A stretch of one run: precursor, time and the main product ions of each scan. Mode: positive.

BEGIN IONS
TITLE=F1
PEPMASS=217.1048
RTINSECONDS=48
217.1030 100
214.9915 13
209.0674 12
182.9921 14
173.1341 13
172.1398 12
159.0119 15
157.0742 18
139.0513 11
85.0382 13
END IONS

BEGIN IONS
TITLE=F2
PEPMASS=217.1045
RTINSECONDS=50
217.1038 100
182.9866 17
175.9755 19
174.9625 17
173.1890 20
167.0514 18
156.0748 20
132.1046 18
117.0716 17
113.0366 17
END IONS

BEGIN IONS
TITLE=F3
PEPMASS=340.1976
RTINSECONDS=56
340.1941 100
321.0313 23
272.1736 55
257.8792 24
252.0981 24
226.1563 44
212.1400 24
175.1195 46
110.1068 31
105.0201 28
END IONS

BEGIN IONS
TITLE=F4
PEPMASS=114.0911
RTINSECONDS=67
114.0905 100
113.0579 18
END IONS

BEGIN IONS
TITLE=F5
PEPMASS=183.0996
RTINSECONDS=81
183.0986 100
177.9796 5
166.9639 5
163.0068 5
159.9710 12
147.9725 5
142.0471 5
141.9583 8
136.9503 5
130.8623 5
END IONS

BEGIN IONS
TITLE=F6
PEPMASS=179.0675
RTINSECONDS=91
179.0715 100
157.9843 34
143.1081 90
124.0443 61
123.0349 46
END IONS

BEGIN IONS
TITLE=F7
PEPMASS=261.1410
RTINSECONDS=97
245.0850 29
244.1176 22
242.9491 29
233.0812 26
198.1163 46
190.9567 20
174.0787 21
155.0640 20
132.1019 100
130.0686 20
END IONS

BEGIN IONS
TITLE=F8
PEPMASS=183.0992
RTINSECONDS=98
183.0985 100
177.9814 8
166.9870 9
161.0653 6
160.9743 9
159.9700 32
141.9609 11
125.9590 11
97.9689 19
95.0578 7
END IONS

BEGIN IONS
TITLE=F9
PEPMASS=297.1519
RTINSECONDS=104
297.1506 25
253.1800 21
238.1385 21
237.1205 90
235.1135 19
183.0981 55
178.0955 22
177.0894 100
93.0434 20
86.0956 18
END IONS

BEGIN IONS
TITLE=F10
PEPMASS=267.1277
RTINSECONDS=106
267.1307 100
265.1506 15
253.0852 17
240.8958 20
231.0610 13
227.0344 19
223.0967 12
207.0970 13
166.9771 12
166.0828 13
END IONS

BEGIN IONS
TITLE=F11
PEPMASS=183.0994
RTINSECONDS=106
183.0991 100
177.9827 25
166.9883 15
165.0937 15
159.9675 57
148.9727 15
141.9572 18
139.0421 13
133.0381 13
113.9671 15
END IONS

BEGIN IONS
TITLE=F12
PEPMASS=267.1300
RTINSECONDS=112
267.1274 100
249.1248 14
248.9190 12
234.9397 13
227.0644 15
224.1241 17
210.0218 22
207.0969 14
199.0631 9
END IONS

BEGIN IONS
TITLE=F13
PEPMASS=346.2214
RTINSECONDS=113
346.2190 100
330.9219 26
311.8770 28
196.0959 24
191.0505 25
184.1688 24
145.0562 23
130.1051 26
111.0784 24
102.0914 29
END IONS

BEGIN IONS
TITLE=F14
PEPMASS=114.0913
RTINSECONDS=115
114.0920 100
110.9734 15
END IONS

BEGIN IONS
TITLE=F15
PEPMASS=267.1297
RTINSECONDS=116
267.1336 100
249.0964 15
226.1288 17
226.0509 18
209.0772 16
208.1670 15
149.0575 15
149.0381 16
139.0512 19
120.0772 20
END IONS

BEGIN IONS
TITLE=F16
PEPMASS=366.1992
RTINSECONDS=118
366.2026 54
364.3895 42
354.1828 25
320.1389 29
224.1833 29
215.1344 50
191.0668 100
131.0492 27
129.1028 35
86.0933 28
END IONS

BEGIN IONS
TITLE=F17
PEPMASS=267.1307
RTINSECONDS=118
267.1280 100
264.0551 14
255.0655 12
249.0646 12
212.9173 16
207.0994 15
190.9978 11
103.0555 12
101.1379 12
86.0844 11
END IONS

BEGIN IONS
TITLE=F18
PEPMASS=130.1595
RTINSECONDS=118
130.1601 100
113.9681 31
END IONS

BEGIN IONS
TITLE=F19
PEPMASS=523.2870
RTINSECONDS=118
523.2889 100
482.1747 14
437.3187 13
416.1626 13
382.2146 11
354.1191 12
323.1478 13
239.1244 14
226.1559 42
191.0694 13
END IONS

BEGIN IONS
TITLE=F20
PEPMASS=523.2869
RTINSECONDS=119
523.2844 100
512.7205 12
350.0906 10
344.2096 10
327.1823 11
325.1718 9
288.9713 10
227.1590 20
226.1558 40
129.1061 15
END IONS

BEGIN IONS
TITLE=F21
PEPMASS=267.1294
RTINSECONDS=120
267.1320 100
265.1192 15
250.1185 18
248.0975 14
214.9241 17
209.0786 17
202.9902 18
180.0967 15
175.1443 20
132.1114 15
END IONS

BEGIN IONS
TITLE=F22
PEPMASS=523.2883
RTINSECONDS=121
523.2868 100
516.7692 19
502.4689 19
477.1548 21
460.5111 21
280.1183 26
279.1443 20
227.1615 23
226.1533 64
129.1028 35
END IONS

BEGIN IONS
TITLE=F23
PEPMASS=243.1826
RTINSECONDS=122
243.1840 100
241.1316 7
184.1740 6
183.0999 9
165.0909 6
129.1108 10
128.1071 8
123.1160 26
102.0924 65
86.0900 10
END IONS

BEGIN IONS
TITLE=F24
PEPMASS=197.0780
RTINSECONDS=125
197.0784 100
184.1254 22
183.0326 16
179.1121 16
178.9656 18
177.9732 21
176.9810 16
165.0346 20
123.0414 16
107.0479 20
END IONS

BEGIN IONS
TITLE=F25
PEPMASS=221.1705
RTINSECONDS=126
221.1687 81
203.1209 25
203.0925 35
167.0721 24
128.1091 25
123.1159 100
120.0838 28
109.0995 25
102.1136 40
102.0926 35
END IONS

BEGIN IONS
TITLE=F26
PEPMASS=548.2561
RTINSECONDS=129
548.2553 50
466.2764 34
328.1853 71
315.0883 33
308.1384 32
285.1753 50
201.1190 43
187.1067 100
158.1415 33
158.1190 33
END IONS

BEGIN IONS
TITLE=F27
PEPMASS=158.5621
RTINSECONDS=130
141.9545 100
128.9873 53
122.0931 36
113.9595 49
113.0853 64
97.1033 38
95.1100 60
95.0847 31
88.9327 64
END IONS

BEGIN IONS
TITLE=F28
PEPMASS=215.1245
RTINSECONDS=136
215.1246 100
213.0077 17
193.0761 16
192.9876 16
173.0660 21
168.0750 15
154.1231 16
153.0545 18
133.0977 20
95.0869 21
END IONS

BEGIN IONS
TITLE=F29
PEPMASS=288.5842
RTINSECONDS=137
278.0701 25
277.0829 47
268.0697 57
259.0702 27
196.0316 24
185.0806 100
184.0416 24
143.1150 30
128.0686 27
98.9747 25
END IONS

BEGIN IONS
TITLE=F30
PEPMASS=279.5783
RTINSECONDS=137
277.0790 44
268.0707 100
263.0983 13
259.0655 23
232.0660 13
221.0813 13
219.0244 21
196.0483 16
185.0801 45
153.0569 29
END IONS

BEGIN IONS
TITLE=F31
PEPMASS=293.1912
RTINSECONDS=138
293.1929 70
274.0769 28
203.1104 33
202.1078 100
193.1391 78
162.0777 28
146.0531 34
123.1159 29
102.0913 91
101.0198 34
END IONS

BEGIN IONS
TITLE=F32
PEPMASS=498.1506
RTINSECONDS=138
498.1504 78
432.1660 23
405.7113 26
299.1065 33
277.0721 22
268.0743 37
223.0671 24
202.0410 24
186.0835 29
185.0812 100
END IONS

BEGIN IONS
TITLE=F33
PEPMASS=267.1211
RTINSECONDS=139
267.1212 100
259.0695 36
256.1418 30
236.0916 33
235.9906 26
207.1310 21
193.1341 21
186.0652 21
154.0711 25
124.9996 20
END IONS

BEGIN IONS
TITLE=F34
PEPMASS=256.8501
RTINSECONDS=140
256.8536 45
228.1283 27
203.1064 40
202.1081 100
193.1388 73
130.0504 25
123.1169 61
109.0663 22
102.0916 77
101.0238 27
END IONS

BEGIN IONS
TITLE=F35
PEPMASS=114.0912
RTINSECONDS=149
114.0919 100
113.7575 9
113.0598 14
END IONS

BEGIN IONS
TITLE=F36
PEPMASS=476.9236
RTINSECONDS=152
457.1837 48
450.1214 28
361.1466 33
263.0843 32
227.0655 29
186.1240 43
172.1196 51
171.1142 80
143.1169 100
134.0427 40
END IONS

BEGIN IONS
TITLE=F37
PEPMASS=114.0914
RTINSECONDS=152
114.0918 100
97.0641 18
END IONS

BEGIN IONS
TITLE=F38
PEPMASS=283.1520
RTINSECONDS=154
283.1491 100
265.1409 30
240.1227 16
239.0193 15
223.1414 20
216.1166 21
197.1004 22
158.1188 17
153.1255 15
95.0846 18
END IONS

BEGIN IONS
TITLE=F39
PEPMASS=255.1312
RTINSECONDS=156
255.1304 32
235.9474 6
219.0395 9
211.0556 8
200.9325 6
197.1072 8
196.1929 7
195.0985 100
163.1134 7
120.0726 6
END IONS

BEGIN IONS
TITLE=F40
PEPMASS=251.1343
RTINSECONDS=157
247.2858 7
234.9507 5
224.0701 5
221.1523 6
192.1056 10
191.1402 7
191.1053 100
176.0997 8
175.0917 5
107.0829 6
END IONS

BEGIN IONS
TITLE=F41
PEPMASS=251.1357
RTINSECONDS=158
234.9482 13
232.1260 12
191.1032 100
180.0460 14
176.1129 12
175.0890 24
170.0505 17
158.1132 13
158.0929 15
147.0438 14
END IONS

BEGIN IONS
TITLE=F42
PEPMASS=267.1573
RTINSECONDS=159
267.1553 100
247.0286 31
243.0575 23
231.1229 40
231.0544 25
213.1148 38
206.1290 26
139.0512 27
135.0830 25
129.1027 25
END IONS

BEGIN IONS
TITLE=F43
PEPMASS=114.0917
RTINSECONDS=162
114.0922 100
95.0868 12
END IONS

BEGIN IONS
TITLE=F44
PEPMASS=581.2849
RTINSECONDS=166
581.2872 44
579.2099 54
556.2272 43
478.1911 40
427.2052 47
316.1468 55
286.1390 91
204.1330 43
187.0719 100
159.0761 44
END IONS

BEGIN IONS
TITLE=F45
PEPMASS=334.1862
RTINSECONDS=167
334.1875 100
276.1713 7
269.1377 7
263.1452 9
247.1609 7
207.0939 8
197.1122 9
115.0593 8
114.0958 8
113.0623 13
END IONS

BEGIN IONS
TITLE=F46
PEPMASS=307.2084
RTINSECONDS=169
302.1933 72
290.2050 100
229.0308 97
213.0889 79
178.9654 74
139.0504 77
121.0415 74
102.0885 82
99.0757 72
97.0994 74
END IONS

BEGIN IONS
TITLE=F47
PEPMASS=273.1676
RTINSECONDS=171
273.1685 100
255.0654 9
252.1288 8
247.0885 8
232.0726 8
211.0645 8
196.0676 13
183.1159 9
135.1177 8
121.0984 8
END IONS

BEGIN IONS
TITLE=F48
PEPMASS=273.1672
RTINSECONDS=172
273.1676 100
232.0605 8
229.0760 9
229.0458 9
213.1564 8
193.1340 10
192.0258 9
175.0258 8
164.0356 8
97.0425 8
END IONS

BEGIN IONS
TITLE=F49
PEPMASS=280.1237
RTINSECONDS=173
270.0646 13
248.0850 16
237.0256 24
219.0152 19
182.0542 12
181.0499 100
170.9997 15
165.9978 12
142.0258 13
116.9876 15
END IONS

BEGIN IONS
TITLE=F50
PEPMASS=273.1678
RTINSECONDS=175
273.1682 100
265.0691 8
248.0474 8
240.0800 8
237.0411 7
214.1658 7
175.1075 7
152.0508 7
151.0481 8
85.0436 10
END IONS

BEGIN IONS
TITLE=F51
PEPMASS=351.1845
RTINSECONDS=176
351.1867 100
349.1681 33
344.0694 27
317.1528 24
258.1344 27
193.0815 24
149.0672 25
124.0440 25
120.0745 23
89.0587 25
END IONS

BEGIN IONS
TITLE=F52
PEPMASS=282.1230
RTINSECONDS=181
282.1221 68
263.0815 70
246.1405 58
245.1397 100
245.0681 54
228.1294 59
227.1287 94
227.0569 52
190.1198 43
189.1113 58
END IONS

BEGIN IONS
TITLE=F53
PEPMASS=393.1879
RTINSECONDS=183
393.1904 100
357.2406 23
333.1716 24
332.1681 33
227.1663 24
193.0485 22
151.0091 22
133.0862 26
115.0636 22
113.0532 26
END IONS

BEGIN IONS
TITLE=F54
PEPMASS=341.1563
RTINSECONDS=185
341.1566 100
339.2072 19
328.0946 25
323.1499 17
263.1435 19
190.0716 22
181.0483 17
148.0890 17
133.0849 24
89.0756 19
END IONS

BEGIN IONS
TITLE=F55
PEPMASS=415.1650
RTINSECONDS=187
415.1646 100
413.2441 8
282.0940 8
281.0902 11
263.0797 81
245.0697 53
228.0592 10
227.0591 55
215.0378 7
209.0456 20
END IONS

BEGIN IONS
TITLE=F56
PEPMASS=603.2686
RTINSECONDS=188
434.1708 6
433.1743 8
416.1642 20
415.1625 100
415.1119 9
281.0898 10
263.0784 20
245.0711 27
228.0608 6
227.0582 12
END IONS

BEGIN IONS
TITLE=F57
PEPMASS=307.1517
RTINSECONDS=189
307.1520 100
290.1670 10
289.1739 9
281.0968 12
225.1291 9
221.1074 9
207.1018 10
156.0770 10
129.1138 9
120.0813 10
END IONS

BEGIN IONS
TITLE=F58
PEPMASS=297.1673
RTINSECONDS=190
297.1664 100
276.0249 18
253.1647 17
239.0070 20
189.0457 18
181.0465 20
177.0892 20
143.0861 18
133.0606 22
107.0497 41
END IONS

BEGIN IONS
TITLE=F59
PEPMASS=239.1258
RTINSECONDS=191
237.1020 93
229.0967 86
210.0759 100
205.0950 74
204.1350 69
193.1531 74
173.0603 79
166.0899 93
163.1109 71
125.0951 83
END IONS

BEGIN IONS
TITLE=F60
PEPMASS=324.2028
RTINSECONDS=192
308.1723 18
307.1821 42
287.0889 20
219.0558 19
175.1104 22
167.1132 20
114.0680 21
113.0599 100
107.0870 17
101.0618 21
END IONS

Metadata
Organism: Homo sapiens
Instrument: maXis
This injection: method: reverse phase C18, positive ESI, Maxis Impact II; clinical group: healthy; time: Week 7; material: skin swab, lower back
Study: Lululemon clothes study
Tags: clothes, beauty
Repository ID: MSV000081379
